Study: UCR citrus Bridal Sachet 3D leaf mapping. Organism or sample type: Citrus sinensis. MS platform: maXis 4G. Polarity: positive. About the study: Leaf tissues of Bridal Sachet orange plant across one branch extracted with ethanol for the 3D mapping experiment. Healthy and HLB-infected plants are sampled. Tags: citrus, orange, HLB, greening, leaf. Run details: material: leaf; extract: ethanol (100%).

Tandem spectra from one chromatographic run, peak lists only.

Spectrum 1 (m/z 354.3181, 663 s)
above 70% of base peak: 354.323 | 30-70%: 331.302 / 332.306 | 10-30%: 78.004 / 193.003 / 313.288 | below 10%: 113.009 / 113.078 / 117.076 / 127.094 / 131.089 / 145.095 / 177.038 / 198.013 / 226.951 / 275.165 / 295.255 / 309.893 / 311.263 / 311.290 / 314.153 / 314.306 / 333.294 / 335.724 / 349.328 / 350.310

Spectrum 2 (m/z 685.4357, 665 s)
above 70% of base peak: 685.436 | 10-30%: 353.283 | below 10%: 137.010 / 353.236 / 354.287 / 359.230 / 364.178 / 398.962 / 399.236 / 415.190 / 419.214 / 440.210 / 496.253 / 561.349 / 570.977 / 580.738 / 590.026 / 597.349 / 598.376 / 639.097 / 675.218 / 683.047

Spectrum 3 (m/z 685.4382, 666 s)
above 70% of base peak: 685.435 | 10-30%: 353.284 | below 10%: 90.976 / 185.019 / 255.134 / 277.171 / 341.243 / 354.287 / 355.258 / 359.027 / 373.230 / 389.231 / 391.241 / 392.210 / 498.284 / 528.332 / 530.976 / 540.303 / 580.732 / 597.379 / 598.128 / 607.500 / 608.407 / 611.386 / 625.517 / 647.648 / 651.855 / 664.607 / 667.369 / 667.468 / 668.573 / 670.247 / 682.998 / 683.216 / 683.312 / 683.375

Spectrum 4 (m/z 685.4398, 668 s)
above 70% of base peak: 685.437 | 30-70%: 353.281 | below 10%: 184.029 / 187.038 / 234.034 / 238.013 / 269.898 / 276.236 / 295.134 / 316.783 / 335.867 / 354.287 / 355.186 / 355.942 / 433.711 / 440.212 / 481.738 / 489.251 / 497.275 / 575.306 / 619.632 / 629.384 / 664.480 / 683.432

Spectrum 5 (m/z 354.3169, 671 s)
above 70% of base peak: 331.305 | 30-70%: 332.308 | 10-30%: 95.017 / 115.965 / 143.086 / 157.085 / 181.162 / 216.004 / 216.847 / 218.109 / 222.145 / 222.976 / 245.238 / 269.992 / 313.289 / 315.291 / 326.781 / 329.262 / 329.925 / 352.150 / 352.246 / 352.291 | below 10%: 111.114 / 330.289 / 330.371 / 331.917

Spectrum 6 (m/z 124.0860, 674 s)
above 70% of base peak: 124.087 | 30-70%: 124.037 | 10-30%: 123.963 | below 10%: 123.087

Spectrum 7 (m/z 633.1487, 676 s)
above 70% of base peak: 633.151 | below 10%: 115.048 / 172.048 / 208.031 / 217.079 / 223.063 / 225.043 / 226.047 / 266.925 / 268.832 / 283.070 / 286.015 / 287.012 / 299.071 / 300.070 / 301.060 / 329.002 / 355.069 / 356.075 / 357.060 / 359.035 / 371.097 / 372.072 / 373.101 / 375.080 / 411.225 / 417.903 / 430.094 / 431.023 / 446.708 / 448.113 / 466.962 / 471.973 / 574.005 / 619.459 / 630.424

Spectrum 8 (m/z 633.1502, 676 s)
above 70% of base peak: 633.151 | below 10%: 210.987 / 223.059 / 224.060 / 225.042 / 226.068 / 284.815 / 285.031 / 286.033 / 287.012 / 295.186 / 298.091 / 299.068 / 301.059 / 301.138 / 341.136 / 344.861 / 355.078 / 356.079 / 357.075 / 358.885 / 361.035 / 371.101 / 372.100 / 373.097 / 374.096 / 423.842 / 447.121 / 448.096 / 450.869 / 543.136 / 559.439 / 631.184

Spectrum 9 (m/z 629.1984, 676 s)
above 70% of base peak: 225.042 / 285.009 / 299.064 / 371.100 | 30-70%: 223.063 / 224.064 / 355.068 / 372.103 | 10-30%: 209.005 / 226.044 / 227.011 / 227.037 / 229.026 / 267.000 / 267.992 / 268.985 / 281.049 / 286.019 / 287.009 / 297.082 / 298.081 / 318.860 / 345.977 / 356.084 / 357.066 / 360.027 / 373.100 / 374.128 / 445.077 / 445.115 / 446.124 / 503.102 | below 10%: 182.954 / 341.025 / 356.036 / 356.058

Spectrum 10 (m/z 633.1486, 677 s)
above 70% of base peak: 633.150 | below 10%: 169.037 / 207.036 / 208.036 / 223.060 / 224.064 / 225.051 / 227.019 / 273.164 / 283.020 / 284.995 / 288.010 / 288.037 / 297.080 / 298.084 / 299.078 / 300.050 / 305.033 / 355.071 / 356.073 / 357.067 / 358.079 / 371.130 / 373.093 / 373.931 / 374.111 / 374.926 / 375.112 / 447.123 / 449.117

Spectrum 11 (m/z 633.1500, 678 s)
above 70% of base peak: 633.152 | below 10%: 218.923 / 223.048 / 229.139 / 242.085 / 265.005 / 266.963 / 283.051 / 284.042 / 285.014 / 297.081 / 299.069 / 302.061 / 325.787 / 327.874 / 355.070 / 357.064 / 370.992 / 371.077 / 371.101 / 372.111 / 373.096 / 380.906 / 421.309 / 424.219 / 431.089 / 447.121 / 456.039 / 470.922 / 494.653 / 526.159 / 571.021 / 585.991 / 612.173 / 613.139 / 619.367

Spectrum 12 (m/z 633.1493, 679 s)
above 70% of base peak: 633.151 | below 10%: 101.073 / 223.046 / 301.053 / 303.834 / 325.073 / 327.050 / 357.063 / 371.115 / 372.102 / 374.092 / 394.894 / 425.350 / 443.699 / 446.131 / 473.001 / 479.699 / 503.360 / 522.172 / 549.659 / 566.646 / 590.927 / 624.329 / 629.481 / 630.997 / 631.539

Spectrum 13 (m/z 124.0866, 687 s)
above 70% of base peak: 124.088 | below 10%: 84.045

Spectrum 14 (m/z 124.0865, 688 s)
above 70% of base peak: 124.086 | 10-30%: 83.063

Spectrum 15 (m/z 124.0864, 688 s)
above 70% of base peak: 124.086 | 10-30%: 123.093 / 123.966 | below 10%: 124.038

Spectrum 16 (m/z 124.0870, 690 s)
above 70% of base peak: 124.088 | below 10%: 115.961

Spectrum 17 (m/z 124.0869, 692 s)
above 70% of base peak: 124.087 | 10-30%: 124.034 | below 10%: 123.090 / 123.941 / 123.962 / 124.055

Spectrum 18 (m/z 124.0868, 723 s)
above 70% of base peak: 124.087 | below 10%: 83.062

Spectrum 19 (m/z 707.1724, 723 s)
above 70% of base peak: 707.171 | below 10%: 167.056 / 208.029 / 210.014 / 223.053 / 225.042 / 227.043 / 250.880 / 265.965 / 267.003 / 268.000 / 269.996 / 271.911 / 285.019 / 286.005 / 299.066 / 300.060 / 329.969 / 355.060 / 359.055 / 360.025 / 362.022 / 373.099 / 374.101 / 420.844 / 430.091 / 431.090 / 432.086 / 446.123 / 449.088 / 485.138 / 540.417 / 578.781 / 635.356 / 647.487 / 684.711

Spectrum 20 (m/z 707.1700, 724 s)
above 70% of base peak: 707.171 | below 10%: 191.995 / 218.087 / 222.081 / 223.060 / 225.043 / 225.158 / 226.062 / 227.039 / 268.995 / 281.051 / 285.010 / 286.005 / 287.006 / 299.057 / 299.097 / 300.060 / 301.059 / 302.055 / 303.017 / 326.036 / 340.033 / 356.068 / 357.076 / 361.025 / 371.114 / 372.107 / 373.090 / 374.100 / 431.085 / 445.117 / 446.117 / 447.112 / 448.122 / 691.531 / 700.504

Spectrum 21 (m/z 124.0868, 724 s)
above 70% of base peak: 124.087 | 10-30%: 123.963 | below 10%: 123.089 / 124.040

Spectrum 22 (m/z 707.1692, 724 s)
above 70% of base peak: 707.171 | below 10%: 147.064 / 149.043 / 226.043 / 246.924 / 283.037 / 285.003 / 287.002 / 298.079 / 299.062 / 299.089 / 300.062 / 301.063 / 321.856 / 343.993 / 353.170 / 355.071 / 356.067 / 357.071 / 358.062 / 360.029 / 372.098 / 373.109 / 374.080 / 380.897 / 391.852 / 414.826 / 447.127 / 489.754 / 497.413 / 539.905 / 579.699 / 606.623 / 641.531 / 658.407 / 701.347

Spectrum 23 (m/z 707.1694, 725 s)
above 70% of base peak: 707.172 | below 10%: 117.032 / 123.077 / 132.989 / 168.054 / 191.106 / 223.934 / 226.045 / 241.945 / 283.033 / 285.010 / 346.806 / 357.072 / 368.935 / 372.108 / 373.079 / 380.210 / 381.882 / 401.037 / 418.128 / 429.197 / 430.073 / 441.293 / 447.120 / 448.109 / 463.766 / 515.794 / 534.813 / 542.081 / 645.608 / 651.243 / 704.191 / 705.301

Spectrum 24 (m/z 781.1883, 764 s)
above 70% of base peak: 781.187 | below 10%: 80.908 / 151.027 / 167.051 / 223.066 / 225.043 / 225.060 / 226.047 / 227.021 / 248.916 / 266.998 / 283.027 / 284.026 / 285.010 / 286.008 / 288.004 / 299.063 / 301.077 / 342.011 / 355.074 / 356.068 / 357.068 / 359.024 / 360.030 / 361.022 / 371.090 / 372.101 / 373.101 / 417.064 / 431.085 / 445.159 / 447.124 / 448.131 / 505.127 / 655.482 / 778.246

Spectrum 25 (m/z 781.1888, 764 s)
above 70% of base peak: 781.189 | below 10%: 91.063 / 209.011 / 223.063 / 224.059 / 225.044 / 225.067 / 239.099 / 267.008 / 269.993 / 285.013 / 287.007 / 297.078 / 299.064 / 300.060 / 301.056 / 303.069 / 355.069 / 356.065 / 357.086 / 359.031 / 371.102 / 372.104 / 373.095 / 374.100 / 429.084 / 431.086 / 445.126 / 446.120 / 447.122 / 448.114 / 503.117 / 504.112 / 736.045 / 779.093 / 779.487

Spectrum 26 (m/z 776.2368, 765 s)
above 70% of base peak: 299.060 / 355.071 / 371.101 | 30-70%: 223.063 / 285.013 / 297.084 / 359.028 / 372.102 / 373.101 / 429.089 / 445.118 / 503.114 | 10-30%: 147.065 / 149.044 / 167.054 / 190.902 / 207.028 / 225.044 / 225.069 / 239.126 / 267.003 / 269.977 / 281.049 / 281.079 / 287.009 / 300.063 / 301.061 / 344.928 / 356.064 / 357.046 / 360.057 / 373.068 / 431.076 / 477.845 / 504.100 / 519.116

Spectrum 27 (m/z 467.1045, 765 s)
above 70% of base peak: 467.103 | below 10%: 275.956 / 284.821 / 293.910 / 297.085 / 325.207 / 383.801 / 422.715 / 447.121 / 461.807

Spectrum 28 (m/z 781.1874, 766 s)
above 70% of base peak: 781.190 | below 10%: 87.057 / 99.077 / 225.053 / 239.153 / 266.998 / 268.990 / 274.936 / 299.064 / 300.061 / 333.858 / 337.106 / 355.064 / 356.071 / 357.075 / 360.037 / 371.092 / 373.101 / 390.108 / 430.122 / 445.124 / 446.129 / 448.114 / 458.770 / 465.889 / 495.254 / 537.741 / 610.840 / 653.472 / 693.994 / 759.755 / 777.561 / 778.233 / 779.109 / 779.429 / 779.523

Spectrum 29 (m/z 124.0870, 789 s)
above 70% of base peak: 124.087 | below 10%: 100.948

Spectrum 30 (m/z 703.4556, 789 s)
above 70% of base peak: 703.457 | below 10%: 129.055 / 140.070 / 188.082 / 205.038 / 224.038 / 250.186 / 313.253 / 328.338 / 375.095 / 383.201 / 384.720 / 392.445 / 392.973 / 393.143 / 454.241 / 457.349 / 500.227 / 542.198 / 554.271 / 565.569 / 570.377 / 577.530 / 579.952 / 583.325 / 660.903 / 683.515 / 695.565

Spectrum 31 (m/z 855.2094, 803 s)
above 70% of base peak: 855.209 | 10-30%: 299.064 / 355.070 / 356.073 / 371.098 / 372.100 | below 10%: 149.048 / 167.052 / 223.062 / 224.061 / 225.042 / 226.049 / 239.089 / 240.964 / 266.997 / 269.980 / 285.005 / 295.896 / 297.085 / 300.064 / 301.061 / 350.234 / 357.060 / 359.023 / 373.097 / 374.096 / 430.089 / 431.099 / 445.120 / 446.126 / 447.126 / 503.119 / 504.110 / 505.117 / 817.220 / 852.250

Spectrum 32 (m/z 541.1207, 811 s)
above 70% of base peak: 541.121 | below 10%: 148.050 / 169.052 / 171.043 / 205.065 / 221.084 / 223.052 / 227.040 / 241.103 / 277.043 / 277.145 / 283.051 / 288.014 / 295.126 / 299.060 / 300.060 / 301.059 / 302.060 / 318.876 / 327.966 / 345.973 / 346.968 / 367.003 / 367.156 / 372.150 / 417.044 / 419.036 / 477.992 / 505.108 / 506.152 / 507.093 / 521.144 / 522.133 / 523.137 / 538.178 / 539.175

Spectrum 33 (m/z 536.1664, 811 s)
above 70% of base peak: 299.061 | 30-70%: 503.109 / 519.131 / 536.167 | 10-30%: 149.054 / 167.057 / 281.051 / 282.354 / 300.060 / 344.974 / 345.979 / 359.035 / 415.038 / 504.110 / 505.102 / 506.096 / 520.152 | below 10%: 163.041 / 169.049 / 197.066 / 224.065 / 232.991 / 252.130 / 265.022 / 281.285 / 283.033 / 287.027 / 315.943 / 328.337 / 330.817 / 345.112 / 345.935 / 362.981 / 366.159 / 367.155 / 521.133

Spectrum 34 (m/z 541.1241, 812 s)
above 70% of base peak: 541.122 | 10-30%: 505.099 / 521.171 / 538.160 / 539.287 | below 10%: 150.047 / 155.075 / 165.127 / 188.906 / 252.894 / 289.717 / 291.101 / 299.060 / 301.051 / 303.081 / 313.133 / 318.100 / 361.028 / 371.173 / 373.192 / 442.796 / 453.208 / 458.210 / 477.808 / 506.068 / 507.105 / 522.151 / 524.137 / 538.267 / 538.541 / 539.216

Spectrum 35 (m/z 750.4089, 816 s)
above 70% of base peak: 709.376 | 30-70%: 710.384 / 711.381 | 10-30%: 693.352 / 712.380 | below 10%: 173.983 / 175.110 / 191.142 / 219.087 / 237.099 / 255.042 / 271.072 / 271.100 / 315.061 / 317.033 / 318.057 / 331.141 / 333.059 / 335.039 / 357.077 / 387.204 / 405.167 / 443.271 / 471.150 / 473.138 / 487.196 / 488.207 / 488.931 / 489.179 / 498.311 / 521.232 / 631.428 / 637.288 / 694.345 / 695.353 / 713.386

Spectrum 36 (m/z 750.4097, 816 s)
above 70% of base peak: 709.380 | 30-70%: 710.385 / 711.381 | 10-30%: 693.350 / 712.386 | below 10%: 191.144 / 219.093 / 331.153 / 333.067 / 471.149 / 473.148 / 487.184 / 631.417 / 637.294 / 653.324 / 694.349 / 695.354 / 696.350 / 709.464 / 713.388

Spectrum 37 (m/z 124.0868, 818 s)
above 70% of base peak: 124.087 | below 10%: 83.060

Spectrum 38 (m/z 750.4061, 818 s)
above 70% of base peak: 709.381 | 30-70%: 710.383 / 711.380 | 10-30%: 693.349 / 712.386 | below 10%: 219.091 / 317.033 / 331.145 / 487.177 / 653.316 / 677.321 / 694.353 / 695.345 / 696.367 / 713.385

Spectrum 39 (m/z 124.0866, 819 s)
above 70% of base peak: 124.087 | 10-30%: 123.964 / 124.036 | below 10%: 122.913 / 123.046 / 123.069 / 123.092

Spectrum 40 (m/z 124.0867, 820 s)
above 70% of base peak: 124.087 | below 10%: 107.066
